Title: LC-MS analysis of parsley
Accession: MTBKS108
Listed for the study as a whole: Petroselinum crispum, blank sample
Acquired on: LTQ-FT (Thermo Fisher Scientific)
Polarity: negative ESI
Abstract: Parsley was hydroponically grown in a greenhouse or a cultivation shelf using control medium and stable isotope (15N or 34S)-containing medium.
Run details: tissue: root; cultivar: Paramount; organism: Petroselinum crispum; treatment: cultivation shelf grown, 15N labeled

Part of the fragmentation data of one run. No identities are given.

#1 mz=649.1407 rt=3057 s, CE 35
strong:
631.4525 473.4842 606.4010 472.5428
medium:
513.0916 325.2571 630.3708 634.6454 577.5135 468.1754 448.1620 437.5322 293.3146
weak:
535.4912 319.7462 485.4218 368.8301 292.3099 561.3055 499.1284 607.6367

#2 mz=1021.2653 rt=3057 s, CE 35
strong:
1003.5522 761.3103 960.4785 581.2834 871.4999 959.3855
medium:
390.7681 1006.2860 567.4025 941.4087 845.8353

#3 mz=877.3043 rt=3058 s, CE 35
strong:
567.2260 309.1817 747.2437
medium:
275.0441 568.3391 859.2300 257.0631 291.0398 748.2866 601.1873
weak:
860.2970 549.2786 310.2099 815.5048 833.6629 729.3387 308.0964 438.2009 276.0843

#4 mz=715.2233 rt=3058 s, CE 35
strong:
567.2757 546.3685 545.3615 563.3143 672.4407 671.3419 439.3844
medium:
564.3389 523.0631 620.4581 286.1298 308.9604 579.8923 553.3005 641.4039 573.3869 284.8884 494.4268 326.9456 499.3911 301.0123 630.1238 674.0414 617.7616 551.2043 529.2932
weak:
430.7335 698.4385 497.4143 493.3017 554.2230 433.0090

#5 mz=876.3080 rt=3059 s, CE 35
strong:
567.2560 566.2433 309.1282 746.3370 858.4570
medium:
308.2014 745.3637 275.1979 274.0647 857.3316 291.2750 599.3250 257.1885 565.1179
weak:
549.2000 600.2243 521.4034 256.0768 831.3509 747.3759 601.0517 307.2335 832.5309 548.3646 290.2364 568.2850 545.8345 814.3888 669.4426 323.2399 709.1730 289.1944 616.3158 845.3815 679.3222 827.2027

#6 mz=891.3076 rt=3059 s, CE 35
strong:
695.2637
medium:
873.1654 843.0523 533.1833
weak:
545.2667 515.1906 696.2385 485.2252 339.1951 327.2589 563.2269 874.2084 337.1506 371.1638 341.2105 455.2164

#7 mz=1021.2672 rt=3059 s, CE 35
strong:
829.3138 585.2821 386.0293 989.5967 977.4683 634.0002 1003.3417

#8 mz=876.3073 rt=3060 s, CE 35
strong:
567.2163 566.3264 746.3730 309.2212 308.1832
medium:
565.5804 858.4271 274.1712 745.3279 275.1810 291.2667 857.4409 600.3150 256.9949 599.2421
weak:
832.3931 256.1502 307.2750 831.4717 813.4227 747.2763 728.2607 549.2612 568.2158 547.9875 787.2870 830.8580 625.3263 730.2897 845.3062 290.1100

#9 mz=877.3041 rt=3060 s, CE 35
strong:
568.2476 567.2231 309.1337 748.3934
medium:
275.1320 860.3660 310.1567 569.3057 291.1760 861.4093 276.1755 257.1815 311.1318 749.3833 292.2538
weak:
747.1357 503.3497 703.4935 258.0417 602.2415 550.2850 437.2747 817.2750 549.3132 600.9952 849.3452 730.3203 438.1927 816.2761

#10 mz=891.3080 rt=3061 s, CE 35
strong:
695.2687
medium:
873.1526 843.0928
weak:
533.1677 515.1927 696.3535 545.3062 485.1247 339.3138 337.2176 874.3096 327.2589

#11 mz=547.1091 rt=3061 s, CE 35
strong:
253.0320
medium:
295.1909
weak:
269.1239 307.3022 511.4503 529.4534 415.2773 503.3340 473.4630 325.1112 379.3795 270.1403 367.3086 199.0956

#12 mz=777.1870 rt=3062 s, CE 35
strong:
733.3498
medium:
732.3663

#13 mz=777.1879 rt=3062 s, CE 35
strong:
733.2637
weak:
732.3047

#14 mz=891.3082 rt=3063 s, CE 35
strong:
695.3029
medium:
873.1705 843.0627 533.2670
weak:
515.1735 696.3405 545.2451 485.1346 337.2617 847.3832 413.3607 371.2148 327.2180

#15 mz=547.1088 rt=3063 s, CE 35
strong:
253.1376
medium:
295.1591
weak:
529.4637 270.1292 503.1950 325.0605

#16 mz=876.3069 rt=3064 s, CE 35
strong:
566.2599 567.2023 309.1334 308.0708 746.3073 858.3769 745.3157 275.0951
medium:
857.3885 274.1548 565.2643 291.2396 257.1100 599.4354 831.5504 256.1932 521.3207
weak:
679.3620 600.3584 845.1179 832.3387 548.6019 601.4160 747.3317 487.4189 727.3951 455.4793 787.3423 604.9958 813.3489 436.1910 471.1522 517.2701 290.0635 549.4103 289.1490

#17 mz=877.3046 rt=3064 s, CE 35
strong:
568.2289 567.2433 309.1952 275.0996 748.3041 569.2331
medium:
860.2599 310.1781 291.2759 749.2713 861.3057 311.1536 292.2027 257.1528 602.3248
weak:
747.4175 276.1070 503.2977 816.3871 550.2253 258.1250 703.4386 849.2326 601.2120 359.1945 293.1754 277.2539 835.3019 549.4061 730.1826

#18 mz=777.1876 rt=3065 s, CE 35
strong:
733.1998

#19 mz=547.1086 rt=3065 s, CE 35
strong:
253.1653
medium:
295.1619
weak:
415.4430 529.4351 199.1735

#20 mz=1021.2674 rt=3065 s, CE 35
strong:
841.5842 978.3750 475.1441
medium:
892.0558 427.3474 987.4669 752.8559 926.8860 972.4690 669.3350 960.4244

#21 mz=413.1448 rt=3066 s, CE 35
strong:
209.1255
medium:
194.0163 179.0683

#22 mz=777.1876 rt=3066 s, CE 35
strong:
734.2972 733.1845

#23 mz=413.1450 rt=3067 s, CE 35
strong:
209.0846
medium:
194.0733 179.0448

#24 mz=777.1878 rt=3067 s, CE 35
strong:
734.2625
medium:
733.2946
weak:
732.1642

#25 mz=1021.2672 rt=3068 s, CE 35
strong:
327.0454 860.5840 986.3577 1004.2522 873.3925 892.1534 567.0564 934.2754
medium:
695.6589 871.6543 722.3109 936.4258 978.4762 977.8037 818.2051

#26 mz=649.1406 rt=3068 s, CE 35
strong:
473.2547 283.2714 587.2868 518.3526 417.0333 631.5325 561.2051 338.2998 315.2482 589.3776
medium:
590.2298 570.5573 421.0909 563.4334 556.3740 230.9884 319.2487 605.3588 241.0618 255.2366 634.4559 402.8945 629.2811 418.2023

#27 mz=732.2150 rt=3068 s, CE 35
strong:
669.3743
weak:
606.1619 688.3452 588.3689 605.2498 587.4482 702.4012 687.4517 672.4913 308.8727 714.2990 302.0941

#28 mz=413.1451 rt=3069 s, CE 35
strong:
209.0906
medium:
194.0282
weak:
179.0166

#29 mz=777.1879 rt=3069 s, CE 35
strong:
734.2451 733.2687
weak:
749.1737 732.0532

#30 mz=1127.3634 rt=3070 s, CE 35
strong:
1109.5289 734.5748 721.7689 753.6798 1065.5940 340.9860 996.6726 667.3093
medium:
569.3979 915.2324 913.3312 1091.0195 669.3849 1007.3347 687.1732 1096.3618 725.3738 1093.2467 883.4991 455.6977 1082.5925 563.1907 960.3389 1079.3979 1083.2662
weak:
978.1838
